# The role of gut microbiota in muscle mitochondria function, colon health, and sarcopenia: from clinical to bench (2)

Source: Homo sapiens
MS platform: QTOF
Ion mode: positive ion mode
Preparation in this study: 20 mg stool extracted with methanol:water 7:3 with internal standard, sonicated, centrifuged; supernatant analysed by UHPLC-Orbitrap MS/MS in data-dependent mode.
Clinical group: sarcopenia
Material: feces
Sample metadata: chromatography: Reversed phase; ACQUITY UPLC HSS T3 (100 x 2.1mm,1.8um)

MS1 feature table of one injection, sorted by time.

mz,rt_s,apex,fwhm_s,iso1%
130.159,13,3.7e2,28,-
158.963,34,3.8e2,21,-
925.013,35,2.9e2,14,-
322.991,41,1.6e3,1,-
83.060,41,1.4e3,2,-
262.977,41,1.4e3,2,-
126.103,41,1.3e3,2,-
381.075,41,1.2e3,1,-
327.904,41,1.5e3,2,-
420.963,41,1.0e3,2,-
112.896,41,7.3e2,2,-
145.170,41,5.4e2,3,-
141.099,41,4.9e2,2,-
369.915,41,4.1e2,2,-
267.059,41,3.9e2,2,-
139.915,42,1.2e3,2,-
285.893,42,7.3e2,2,-
294.929,42,6.5e2,2,-
518.939,42,5.7e2,2,-
362.952,42,5.2e2,2,-
474.905,42,1.7e3,2,-
234.917,42,1.6e3,2,-
332.894,42,1.3e3,2,-
138.939,42,1.1e3,2,-
316.920,42,9.4e2,2,-
365.036,42,8.4e2,2,-
392.905,42,8.1e2,2,-
465.010,42,6.9e2,2,-
218.943,42,6.1e2,2,-
227.116,43,5.0e2,2,-
233.069,43,3.9e2,2,-
302.244,44,1.4e3,2,-
389.191,44,1.1e3,2,-
273.144,44,1.2e3,6,-
189.160,44,8.6e2,2,-
289.139,44,7.0e2,3,-
333.165,44,6.5e2,3,-
259.128,44,3.7e2,3,-
206.024,46,7.7e2,2,-
226.131,46,7.0e2,2,-
140.995,46,6.6e2,3,-
302.244,47,1.1e3,4,-
378.926,47,6.5e2,2,-
271.069,47,5.7e2,5,-
280.949,47,5.2e2,2,-
392.905,47,3.6e2,2,-
136.940,47,1.5e3,3,-
281.996,47,4.2e2,2,-
334.180,48,7.3e2,2,-
187.112,48,4.9e2,3,-
285.178,49,1.3e3,1,-
197.128,49,1.1e3,3,-
277.248,49,1.0e3,2,-
434.249,49,9.1e2,2,-
176.165,49,8.1e2,4,-
118.123,49,7.8e2,3,-
107.126,49,7.2e2,2,-
201.159,49,6.7e2,3,-
257.150,49,6.0e2,4,-
374.228,49,4.9e2,2,-
314.075,49,4.6e2,2,-
299.160,49,3.8e2,3,-
143.118,49,1.5e3,2,-
194.118,49,1.2e3,3,-
363.068,49,1.1e3,3,-
202.191,49,1.0e3,2,-
135.091,49,9.1e2,3,-
167.118,49,8.1e2,4,-
225.123,49,7.4e2,3,-
241.155,49,6.7e2,3,-
239.139,49,6.1e2,4,-
209.129,49,4.3e2,3,-
246.181,50,1.5e3,2,-
276.119,50,1.2e3,3,-
116.071,50,9.7e2,4,-
330.112,50,8.6e2,3,-
157.134,50,8.3e2,3,-
296.225,50,8.3e2,2,-
233.113,50,8.1e2,3,-
141.065,50,8.0e2,3,-
263.196,50,6.4e2,2,-
136.087,50,5.6e2,3,-
78.035,50,5.6e2,2,-
173.092,50,5.1e2,3,-
179.118,50,4.3e2,2,-
171.149,50,4.0e2,2,-
162.112,50,3.3e2,3,-
320.148,50,3.1e2,3,-
137.107,50,1.7e3,3,-
100.076,50,1.5e3,3,-
55.054,50,1.2e3,3,-
260.124,50,1.2e3,3,-
176.128,50,6.1e2,2,-
83.050,50,6.0e2,2,-
288.119,50,4.8e2,3,-
124.039,50,4.5e2,2,-
211.144,50,3.8e2,2,-
84.045,50,3.6e2,2,-
218.114,50,3.4e2,2,-
246.109,51,1.0e3,2,-
158.092,51,6.9e2,2,-
157.097,51,6.0e2,3,-
216.098,51,5.3e2,2,-
258.108,51,5.1e2,2,-
158.118,51,5.1e2,3,-
203.140,51,4.3e2,2,-
212.102,51,3.6e2,2,-
195.113,51,1.2e3,2,-
279.134,51,9.7e2,2,-
180.102,51,8.3e2,2,-
229.154,51,7.5e2,2,-
302.135,51,5.5e2,2,-
269.149,51,5.3e2,3,-
189.123,51,4.8e2,2,-
253.154,51,4.4e2,3,-
315.154,51,4.0e2,3,-
236.128,52,1.3e3,2,-
150.103,52,6.4e2,2,-
229.119,52,3.5e2,4,-
319.149,52,1.7e3,2,-
345.058,52,7.6e2,1,-
129.514,53,1.5e3,7,-
317.039,53,5.0e2,5,-
130.512,53,4.4e2,5,-
385.030,53,1.2e3,4,-
225.010,53,1.1e3,2,-
122.500,53,9.3e2,7,-
147.985,53,4.7e2,5,-
240.987,54,1.6e3,4,-
401.002,54,1.2e3,4,34
414.102,54,9.7e2,2,-
117.022,54,6.7e2,6,-
539.025,54,4.4e2,2,-
461.012,54,4.0e2,2,-
68.050,54,1.7e3,3,-
69.070,54,1.7e3,3,-
185.113,54,1.7e3,3,-
194.078,54,1.7e3,2,-
334.978,54,1.5e3,4,-
339.107,54,1.5e3,2,-
230.023,54,1.4e3,2,-
412.991,54,1.1e3,4,-
200.150,54,8.6e2,2,-
256.964,54,8.3e2,3,-
449.168,54,7.8e2,2,-
226.027,54,7.0e2,2,-
322.990,54,7.0e2,3,-
263.127,54,6.7e2,2,-
333.017,54,5.5e2,12,-
75.982,54,3.4e2,5,-
338.966,54,3.0e2,2,-
82.997,55,1.7e3,7,-
258.994,55,1.5e3,8,-
159.160,55,1.2e3,3,-
185.164,55,8.9e2,4,-
97.076,55,8.1e2,3,-
221.165,55,7.7e2,4,-
200.175,55,7.5e2,3,-
180.981,55,7.1e2,8,-
170.129,55,5.7e2,4,-
146.989,55,4.2e2,5,-
124.024,55,4.1e2,4,-
131.154,55,3.7e2,2,-
91.505,55,3.2e2,3,-
243.017,55,1.5e3,6,-
185.140,55,1.3e3,3,-
116.977,55,7.6e2,5,-
228.171,55,6.1e2,4,-
182.129,55,5.6e2,3,-
117.102,55,5.0e2,2,-
251.175,55,4.3e2,4,-
274.966,55,4.0e2,3,-
212.176,55,3.5e2,2,-
137.045,55,3.4e2,6,-
83.493,56,1.1e3,7,-
114.092,56,1.0e3,5,-
184.143,56,3.8e2,3,-
250.191,56,1.7e3,4,-
236.177,56,1.5e3,3,-
74.983,56,1.4e3,7,-
317.170,56,1.1e3,4,-
74.479,56,9.7e2,7,-
255.217,56,8.6e2,3,-
152.071,56,8.2e2,4,-
118.123,56,6.1e2,4,-
74.072,56,5.1e2,3,-
329.170,56,4.6e2,3,-
198.124,56,4.5e2,3,-
276.980,56,3.7e2,4,-
223.166,56,3.5e2,2,-
81.991,57,1.4e3,7,-
229.129,57,1.3e3,3,-
315.155,57,1.2e3,3,-
169.097,57,9.4e2,3,-
123.055,57,6.6e2,4,-
51.477,57,6.0e2,9,-
85.065,57,5.7e2,8,-
73.975,57,5.2e2,6,-
319.150,57,3.6e2,3,-
244.143,57,1.7e3,4,-
